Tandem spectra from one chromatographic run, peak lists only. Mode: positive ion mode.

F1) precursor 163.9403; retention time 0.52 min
mass/charge:
103.054; 120.082; 104.057; 102.047; 126.967; 142.967; 112.965; 97.966; 131.960; 119.077; 154.940; 100.936; 121.087; 121.017; 118.944; 98.958; 123.077; 97.986; 131.054; 139.979
abundance:
999; 799; 91; 89; 87; 87; 80; 78; 75; 71; 71; 70; 67; 66; 60; 57; 53; 52; 52; 52

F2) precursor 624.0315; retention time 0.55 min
mass/charge:
622.029; 540.005; 558.015; 477.988
abundance:
999; 122; 47; 46

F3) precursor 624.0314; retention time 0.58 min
mass/charge:
622.029; 540.004; 477.988; 558.015
abundance:
999; 114; 46; 42

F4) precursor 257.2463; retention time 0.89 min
mass/charge:
170.025; 186.022; 188.036; 171.028; 214.022; 108.964; 232.026; 97.990; 171.060; 126.971; 169.016; 186.056; 109.103; 233.036; 184.977; 204.036; 168.011; 191.001; 163.060; 136.929; 165.067; 185.923; 133.917; 195.999; 172.989; 149.130; 138.984; 167.080
abundance:
999; 274; 222; 203; 130; 124; 124; 122; 117; 116; 116; 113; 111; 106; 102; 100; 95; 95; 94; 92; 92; 91; 89; 89; 86; 84; 83; 83

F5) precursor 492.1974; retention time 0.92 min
mass/charge:
190.055; 303.138; 172.043; 285.127; 208.066; 302.050; 284.040; 283.132; 379.113; 397.125; 266.030; 301.145; 265.122; 173.049; 170.048; 304.142; 286.130; 380.118; 226.076; 136.073; 284.133; 265.983; 188.058; 191.057; 287.133; 152.039; 268.030; 267.128
abundance:
999; 967; 820; 744; 579; 567; 548; 425; 410; 308; 267; 253; 217; 125; 124; 111; 107; 104; 79; 73; 69; 62; 62; 61; 57; 54; 50; 50

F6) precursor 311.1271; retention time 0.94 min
mass/charge:
216.054; 198.043; 299.104; 188.059; 170.046; 198.095; 152.037; 234.066; 159.061; 281.093; 150.055; 204.031; 114.091; 206.069; 217.057; 197.093; 96.083; 141.048; 199.047; 200.002; 300.112; 158.011; 200.076; 189.050; 285.088; 289.101; 104.033; 160.061
abundance:
999; 771; 484; 425; 397; 376; 354; 299; 276; 253; 242; 233; 228; 198; 191; 133; 131; 114; 114; 109; 109; 97; 91; 83; 83; 82; 79; 79

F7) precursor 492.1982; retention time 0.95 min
mass/charge:
172.044; 285.128; 190.054; 303.138; 208.066; 283.131; 379.115; 284.042; 302.053; 266.030; 397.125; 265.121; 301.143; 284.134; 304.138; 265.989; 303.056; 283.997; 380.119; 188.060; 286.131; 267.029; 170.049; 287.126; 136.072; 191.058; 304.061; 152.038
abundance:
999; 671; 658; 652; 497; 449; 409; 349; 337; 262; 230; 214; 182; 149; 136; 86; 84; 74; 74; 73; 69; 64; 63; 60; 59; 57; 56; 54

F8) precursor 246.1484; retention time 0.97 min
mass/charge:
136.073; 151.075; 170.049; 188.058; 160.081; 152.038; 142.069; 206.070; 114.091; 133.065; 199.111; 153.040; 152.078; 96.081; 171.054; 143.075; 150.022; 161.078; 192.047; 189.060; 139.056; 142.106; 160.024; 190.192; 189.105
abundance:
999; 989; 642; 567; 508; 494; 356; 221; 160; 147; 126; 118; 104; 100; 75; 63; 62; 59; 56; 52; 47; 46; 46; 41; 40

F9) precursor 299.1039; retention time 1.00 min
mass/charge:
151.075; 170.047; 136.062; 133.063; 114.088; 299.103; 160.079; 142.069; 186.021; 159.009; 138.972; 186.004; 249.031; 281.098; 150.916; 188.010; 137.064; 202.937; 186.088; 189.037; 136.990; 206.073; 163.007; 297.110; 121.103; 152.038; 160.020; 173.133
abundance:
999; 264; 261; 217; 215; 210; 198; 186; 166; 135; 134; 124; 124; 124; 121; 121; 115; 115; 113; 113; 110; 108; 107; 107; 105; 105; 105; 104

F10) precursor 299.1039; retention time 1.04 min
mass/charge:
151.074; 142.068; 170.051; 133.064; 136.062; 231.017; 202.992; 160.081; 170.024; 283.134; 184.992; 190.038; 171.027; 186.014; 165.023; 188.017; 96.083; 97.011; 188.060; 199.104; 152.039; 205.040; 153.132; 299.106; 192.998; 143.070; 146.921; 168.032
abundance:
999; 826; 355; 328; 301; 294; 274; 256; 215; 211; 209; 207; 204; 202; 182; 180; 171; 168; 168; 168; 162; 159; 157; 157; 155; 153; 153; 153

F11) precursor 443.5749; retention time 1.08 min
mass/charge:
300.105; 299.104; 214.017; 282.097; 281.095; 301.107; 215.018; 283.095; 232.024; 233.042; 170.027; 171.027; 251.053; 328.104; 234.032; 285.093; 152.038; 286.093; 188.033; 168.009; 54.960; 136.080; 187.029; 216.019; 333.098; 142.013; 201.011; 188.062
abundance:
999; 699; 687; 645; 570; 518; 486; 432; 398; 323; 317; 298; 280; 277; 236; 229; 218; 202; 201; 194; 169; 153; 151; 148; 148; 145; 142; 137

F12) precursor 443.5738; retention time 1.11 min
mass/charge:
300.107; 283.093; 233.040; 299.105; 281.094; 282.095; 301.105; 232.022; 214.015; 251.053; 328.106; 188.040; 215.024; 305.118; 170.025; 189.036; 302.112; 285.088; 349.956; 268.945; 398.019; 286.095; 303.091; 234.030; 171.029; 286.958; 329.103; 346.129
abundance:
999; 744; 625; 559; 529; 466; 441; 335; 332; 276; 265; 260; 258; 250; 234; 174; 174; 173; 166; 151; 145; 140; 140; 134; 128; 124; 120; 120

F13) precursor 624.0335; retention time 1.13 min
mass/charge:
622.029; 540.006; 477.988; 558.015
abundance:
999; 148; 55; 43

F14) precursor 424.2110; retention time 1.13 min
mass/charge:
216.054; 198.043; 234.065; 311.126; 170.048; 217.056; 199.048; 152.038; 329.137; 188.059
abundance:
999; 922; 367; 294; 114; 79; 58; 53; 49; 41

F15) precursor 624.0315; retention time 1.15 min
mass/charge:
622.028; 540.005; 477.989; 558.016
abundance:
999; 124; 50; 47

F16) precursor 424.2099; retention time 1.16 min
mass/charge:
216.054; 198.043; 311.127; 234.065; 199.045; 170.049; 217.057; 329.138; 152.038; 312.128; 188.059
abundance:
999; 800; 287; 284; 90; 80; 78; 70; 52; 49; 48

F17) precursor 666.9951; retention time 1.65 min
mass/charge:
622.025; 539.999; 622.086; 319.950; 623.031; 558.017; 492.844; 389.795; 205.012; 477.995; 622.138; 426.834; 502.952; 459.118; 125.990; 427.989; 519.658; 519.998; 604.300; 509.962; 359.178; 392.003; 496.181; 544.912; 602.018; 176.980; 470.945; 251.983
abundance:
999; 279; 199; 154; 154; 148; 136; 130; 124; 120; 118; 116; 110; 108; 106; 106; 106; 106; 104; 100; 98; 98; 98; 98; 98; 94; 94; 92

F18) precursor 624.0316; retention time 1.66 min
mass/charge:
622.029; 540.004; 477.988; 558.015
abundance:
999; 133; 55; 40

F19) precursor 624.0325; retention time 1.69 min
mass/charge:
622.029; 540.004; 477.987
abundance:
999; 113; 62

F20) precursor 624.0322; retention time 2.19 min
mass/charge:
622.028; 540.005; 477.988; 558.015
abundance:
999; 126; 51; 47

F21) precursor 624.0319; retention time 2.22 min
mass/charge:
622.029; 540.004; 477.988
abundance:
999; 125; 51

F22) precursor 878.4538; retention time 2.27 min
mass/charge:
878.455; 372.225; 215.138; 284.130; 347.143; 834.444; 272.117; 175.123; 271.179; 863.580; 389.175; 285.121; 340.061; 146.069; 388.423; 678.368; 767.528; 825.297; 500.895; 113.070; 328.198; 353.141; 228.107; 798.339; 257.200; 489.703; 573.245; 638.868
abundance:
999; 69; 60; 54; 52; 50; 48; 44; 39; 38; 37; 37; 37; 36; 36; 35; 35; 34; 33; 33; 33; 33; 32; 32; 32; 32; 32; 32

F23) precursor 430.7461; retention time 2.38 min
mass/charge:
155.082; 169.134; 136.076; 197.128; 127.086; 147.112; 248.160; 318.142; 391.190; 419.190; 98.058; 411.217; 137.077; 228.098; 192.101; 322.144; 221.092; 237.128; 212.062; 208.106; 304.129; 290.151; 129.103; 238.124; 301.159; 148.126; 329.175; 193.096
abundance:
999; 748; 607; 345; 230; 206; 198; 195; 161; 137; 127; 122; 119; 107; 106; 99; 98; 98; 95; 92; 89; 88; 85; 84; 82; 79; 79; 77

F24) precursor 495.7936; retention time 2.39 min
mass/charge:
199.180; 261.157; 129.100; 185.091; 373.168; 141.098; 227.176; 143.083; 171.075; 226.118; 355.160; 187.142; 167.082; 356.156; 159.074; 374.240; 357.208; 391.190; 272.127; 153.068; 157.098; 328.146; 130.105; 227.131; 189.088; 475.288; 100.074; 200.183
abundance:
999; 595; 416; 365; 313; 302; 291; 259; 244; 244; 238; 236; 221; 206; 203; 200; 194; 194; 188; 183; 178; 178; 177; 175; 169; 168; 165; 162

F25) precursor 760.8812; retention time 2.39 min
mass/charge:
342.128; 444.240; 213.088; 413.163; 169.098; 612.330; 195.075; 683.356; 240.133; 241.137; 695.968; 343.132; 241.081; 141.098; 644.007; 316.116; 479.265; 677.965; 603.012; 338.264; 545.796; 130.047; 431.174; 445.241; 414.161; 185.091; 721.944; 589.088
abundance:
999; 477; 437; 361; 331; 317; 295; 269; 241; 231; 229; 225; 220; 215; 212; 206; 206; 191; 189; 186; 184; 179; 175; 170; 166; 160; 160; 156

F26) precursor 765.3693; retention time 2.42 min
mass/charge:
765.369; 110.072; 337.197; 266.123; 365.190; 436.232; 652.307; 651.801; 408.233; 338.196; 181.109; 745.370; 175.118; 366.192; 287.134; 209.106; 136.089; 417.244; 314.174; 652.841; 102.063; 292.130; 540.013; 622.041; 677.971; 166.060; 269.130; 319.185
abundance:
999; 665; 368; 349; 341; 310; 299; 273; 264; 251; 209; 180; 171; 165; 163; 161; 158; 151; 148; 144; 142; 139; 137; 137; 135; 133; 130; 130

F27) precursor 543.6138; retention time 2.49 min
mass/charge:
284.122; 226.154; 213.087; 129.101; 127.050; 471.328; 325.224; 201.123; 472.328; 258.144; 314.134; 246.178; 355.197; 145.058; 286.135; 185.094; 116.072; 383.189; 171.112; 238.126; 214.091; 329.158; 496.285; 173.056; 171.077; 110.075; 183.111; 227.157
abundance:
999; 763; 748; 430; 382; 330; 310; 268; 253; 209; 198; 177; 168; 167; 160; 159; 147; 147; 131; 129; 124; 122; 122; 119; 114; 110; 110; 110

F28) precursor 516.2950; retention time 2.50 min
mass/charge:
173.126; 120.080; 312.156; 131.082; 129.102; 254.149; 201.124; 147.076; 383.190; 157.057; 225.124; 255.121; 171.113; 136.075; 115.088; 155.079; 200.141; 159.075; 460.725; 130.051; 130.102; 302.164; 246.106; 395.233; 366.073; 148.076; 245.125; 263.129
abundance:
999; 739; 458; 391; 340; 327; 318; 273; 260; 259; 229; 224; 220; 218; 203; 203; 198; 193; 193; 189; 185; 184; 181; 178; 176; 173; 171; 168

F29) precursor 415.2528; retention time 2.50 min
mass/charge:
129.102; 110.071; 157.061; 223.153; 209.101; 130.096; 181.107; 143.116; 171.110; 115.050; 192.077; 120.082; 199.180; 366.168; 182.110; 175.120; 159.079; 215.135; 207.115; 251.151; 133.086; 159.978; 204.130; 203.067; 286.141; 322.184; 122.068; 376.223
abundance:
999; 989; 466; 444; 402; 364; 344; 280; 275; 250; 250; 244; 214; 214; 198; 197; 191; 168; 166; 165; 162; 160; 159; 152; 152; 152; 150; 150

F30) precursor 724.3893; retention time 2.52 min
mass/charge:
157.134; 706.373; 356.192; 257.158; 243.109; 328.195; 185.129; 469.276; 649.345; 285.153; 312.125; 535.306; 259.105; 157.060; 227.101; 724.396; 158.139; 197.125; 512.240; 299.166; 441.287; 228.135; 398.236; 429.207; 659.327; 707.377; 147.109; 522.260
abundance:
999; 605; 575; 316; 312; 297; 266; 251; 233; 209; 204; 198; 185; 178; 176; 176; 171; 170; 159; 157; 156; 155; 153; 153; 153; 153; 149; 149

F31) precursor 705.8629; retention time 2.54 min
mass/charge:
207.112; 235.107; 545.304; 646.349; 120.081; 242.114; 304.128; 171.074; 329.144; 546.305; 322.137; 185.091; 175.120; 387.167; 155.077; 162.091; 400.185; 266.150; 602.320; 284.156; 476.212; 563.247; 227.112; 616.275; 233.128; 185.128; 169.098; 236.112
abundance:
999; 309; 231; 196; 190; 136; 123; 115; 104; 101; 100; 99; 92; 88; 84; 77; 73; 73; 72; 72; 72; 71; 67; 64; 62; 60; 59; 59

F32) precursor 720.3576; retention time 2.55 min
mass/charge:
228.134; 129.101; 143.118; 171.116; 299.206; 120.081; 157.097; 356.225; 177.101; 708.351; 199.105; 229.144; 205.095; 144.064; 285.155; 401.246; 231.149; 109.032; 245.171; 330.178; 246.176; 503.300; 626.286; 328.131; 225.155; 485.286; 328.197; 720.362
abundance:
999; 608; 527; 490; 449; 364; 329; 306; 298; 298; 291; 281; 251; 248; 221; 216; 201; 198; 196; 191; 185; 185; 175; 168; 166; 163; 161; 160

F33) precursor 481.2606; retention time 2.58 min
mass/charge:
481.260; 129.101; 120.081; 110.070; 197.130; 127.085; 295.114; 143.082; 182.089; 141.065; 226.157; 240.136; 221.108; 155.081; 201.123; 292.274; 224.110; 138.071; 166.061; 189.970; 347.239; 156.081; 275.151; 227.099; 169.133; 284.085; 334.218; 375.213
abundance:
999; 307; 259; 177; 152; 150; 150; 148; 139; 134; 133; 133; 123; 119; 118; 116; 112; 111; 111; 107; 106; 104; 104; 102; 100; 99; 99; 97

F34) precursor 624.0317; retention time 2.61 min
mass/charge:
622.028; 540.005; 477.988; 558.014
abundance:
999; 104; 59; 42

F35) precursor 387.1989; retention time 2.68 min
mass/charge:
255.120; 183.063; 387.200; 195.099; 197.076; 110.075; 120.082; 237.108; 253.143; 181.084; 226.122; 314.147; 168.117; 289.959; 250.160; 123.045; 203.003; 137.098; 170.058; 197.786; 257.029; 330.674; 138.068; 171.000; 212.144; 235.095; 155.111; 159.093
abundance:
999; 490; 381; 269; 186; 155; 143; 137; 132; 116; 100; 95; 94; 93; 92; 91; 91; 84; 84; 84; 84; 84; 83; 83; 83; 83; 82; 82

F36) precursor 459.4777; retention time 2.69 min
mass/charge:
136.076; 110.072; 235.116; 130.089; 166.061; 120.081; 237.123; 201.124; 147.115; 156.009; 283.140; 441.200; 207.126; 219.114; 187.110; 162.104; 400.159; 184.074; 193.096; 129.104; 440.183; 382.151; 137.078; 174.090; 369.169; 285.134; 238.126; 159.077
abundance:
999; 837; 549; 483; 444; 425; 425; 379; 332; 312; 291; 283; 228; 221; 215; 208; 200; 199; 187; 186; 179; 172; 171; 166; 161; 159; 158; 157

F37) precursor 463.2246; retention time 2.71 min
mass/charge:
110.071; 136.074; 120.081; 237.120; 166.059; 192.099; 235.116; 257.135; 285.131; 147.108; 225.095; 207.123; 130.085; 238.117; 116.069; 400.155; 254.122; 174.088; 129.101; 202.083; 441.190; 212.117; 446.205; 311.134; 119.049; 282.121; 197.101; 113.069
abundance:
999; 817; 589; 504; 290; 241; 237; 234; 229; 182; 174; 173; 171; 171; 161; 155; 137; 131; 126; 122; 105; 103; 102; 98; 97; 91; 84; 81

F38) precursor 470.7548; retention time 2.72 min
mass/charge:
120.079; 292.194; 446.255; 156.010; 419.735; 233.162; 185.109; 285.019; 349.211; 136.076; 287.010; 183.147; 181.095; 207.113; 329.151; 199.106; 230.147; 197.127; 147.111; 248.159; 311.146; 173.124; 110.071; 187.135; 261.163; 400.160; 172.113; 163.114
abundance:
999; 288; 266; 244; 214; 212; 205; 192; 185; 180; 171; 152; 151; 143; 138; 134; 125; 122; 118; 117; 116; 111; 110; 110; 102; 96; 95; 94

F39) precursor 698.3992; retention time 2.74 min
mass/charge:
211.142; 310.208; 183.147; 583.333; 425.268; 116.069; 484.270; 565.328; 371.186; 212.145; 215.136; 285.017; 311.212; 282.213; 256.124; 485.270; 156.009; 426.278; 274.133; 372.188; 329.219; 257.130; 466.259; 413.209; 367.195; 456.274; 228.133; 413.184
abundance:
999; 706; 453; 412; 347; 282; 240; 233; 209; 199; 199; 189; 183; 180; 178; 176; 171; 162; 158; 156; 143; 135; 120; 119; 112; 111; 110; 110

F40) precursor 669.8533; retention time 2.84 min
mass/charge:
129.103; 136.075; 226.118; 227.101; 213.087; 197.127; 120.081; 155.082; 623.023; 316.111; 199.107; 467.301; 532.231; 611.299; 329.161; 364.139; 185.093; 563.253; 325.221; 413.168; 267.119; 311.203; 356.147; 452.217; 209.089; 147.113; 201.083; 309.170
abundance:
999; 721; 719; 673; 517; 485; 460; 450; 434; 431; 420; 409; 385; 358; 339; 320; 318; 318; 310; 310; 283; 283; 280; 280; 275; 269; 264; 261

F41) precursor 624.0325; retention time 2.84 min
mass/charge:
622.028; 540.004; 477.988
abundance:
999; 110; 49

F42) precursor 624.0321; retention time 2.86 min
mass/charge:
622.029; 540.005; 477.988; 558.015
abundance:
999; 121; 54; 46

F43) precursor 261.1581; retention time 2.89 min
mass/charge:
261.158; 187.009; 114.088; 126.985; 139.074; 227.050; 150.986; 179.002; 213.002; 142.973; 185.989; 139.005; 195.043; 215.061; 107.084; 173.137; 98.111; 123.962; 219.094; 113.057; 175.976; 185.120; 199.066; 182.990; 189.079; 194.023; 256.943; 123.116
abundance:
999; 121; 119; 119; 119; 119; 116; 112; 112; 111; 111; 107; 106; 106; 104; 100; 97; 97; 95; 94; 94; 94; 94; 90; 90; 90; 88; 87

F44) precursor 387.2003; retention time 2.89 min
mass/charge:
255.121; 183.063; 387.198; 123.043; 256.126; 181.086; 138.066; 225.071; 195.097; 197.079; 125.021; 357.157; 223.101; 115.962; 199.080; 253.148; 295.913; 231.892; 129.070; 98.979; 343.076; 131.020; 108.045; 162.067; 241.207; 191.121; 164.121; 320.123
abundance:
999; 739; 455; 308; 267; 252; 212; 155; 153; 126; 111; 107; 105; 96; 96; 95; 90; 89; 83; 81; 81; 80; 77; 77; 77; 75; 72; 72

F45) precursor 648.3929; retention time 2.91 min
mass/charge:
133.087; 177.113; 221.135; 124.082; 188.102; 166.092; 104.055; 102.070; 129.103; 230.133; 131.072; 319.124; 309.178; 187.079; 387.193; 553.297; 141.100; 255.119; 523.345; 138.068; 178.066; 398.675; 541.017; 343.125; 240.113; 404.087; 174.091; 473.918
abundance:
999; 558; 288; 274; 274; 272; 255; 240; 226; 213; 211; 188; 180; 173; 169; 169; 167; 163; 163; 161; 161; 159; 159; 155; 153; 153; 150; 150

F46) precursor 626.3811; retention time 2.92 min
mass/charge:
623.036; 624.039; 541.013; 542.011; 415.976; 559.020; 622.036; 295.154; 478.989; 310.952; 603.022
abundance:
999; 382; 121; 82; 66; 55; 54; 51; 51; 49; 41

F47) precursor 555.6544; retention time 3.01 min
mass/charge:
133.085; 177.111; 102.069; 218.099; 144.077; 155.100; 124.083; 295.150; 271.084; 113.061; 174.992; 525.290; 325.162; 481.257; 178.111; 139.017; 375.203; 239.160; 339.173; 317.130; 221.141; 196.086; 393.209; 383.109; 460.210; 211.125; 463.243; 173.086
abundance:
999; 642; 440; 403; 395; 377; 257; 238; 212; 207; 185; 185; 181; 179; 177; 174; 170; 164; 164; 157; 155; 153; 151; 150; 150; 148; 148; 144

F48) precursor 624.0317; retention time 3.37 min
mass/charge:
622.029; 540.005; 477.989
abundance:
999; 119; 49

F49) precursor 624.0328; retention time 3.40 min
mass/charge:
622.029; 540.004; 477.988; 558.015
abundance:
999; 126; 52; 45

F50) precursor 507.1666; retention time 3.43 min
mass/charge:
133.064; 207.032; 225.043; 189.022; 243.053; 282.070; 375.111; 357.097; 134.068; 300.078; 283.074; 208.037; 339.089; 310.063; 105.071; 328.076; 296.048; 210.141; 372.062; 226.046; 244.057; 358.099; 354.056; 314.060; 265.137; 190.023; 373.069; 390.077
abundance:
999; 857; 761; 582; 578; 403; 386; 210; 176; 158; 124; 122; 104; 96; 96; 93; 92; 87; 87; 83; 76; 69; 67; 66; 57; 54; 52; 50

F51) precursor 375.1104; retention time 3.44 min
mass/charge:
133.064; 243.054; 207.033; 225.041; 189.020; 105.071; 134.068; 226.047; 339.092; 190.026; 145.032; 265.136; 375.110; 223.097; 98.978; 132.961; 244.059; 100.087; 201.016; 184.098; 301.077; 123.080; 179.108; 315.080; 134.030; 149.058; 253.120; 267.945
abundance:
999; 543; 382; 361; 224; 144; 116; 108; 100; 92; 87; 85; 83; 78; 66; 63; 60; 59; 57; 55; 54; 51; 51; 51; 50; 50; 50; 50

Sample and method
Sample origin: Homo sapiens
MS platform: maXis
Sample: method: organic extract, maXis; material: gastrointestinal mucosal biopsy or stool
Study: Human dataset
Keywords: Human, Gastrointestinal tract
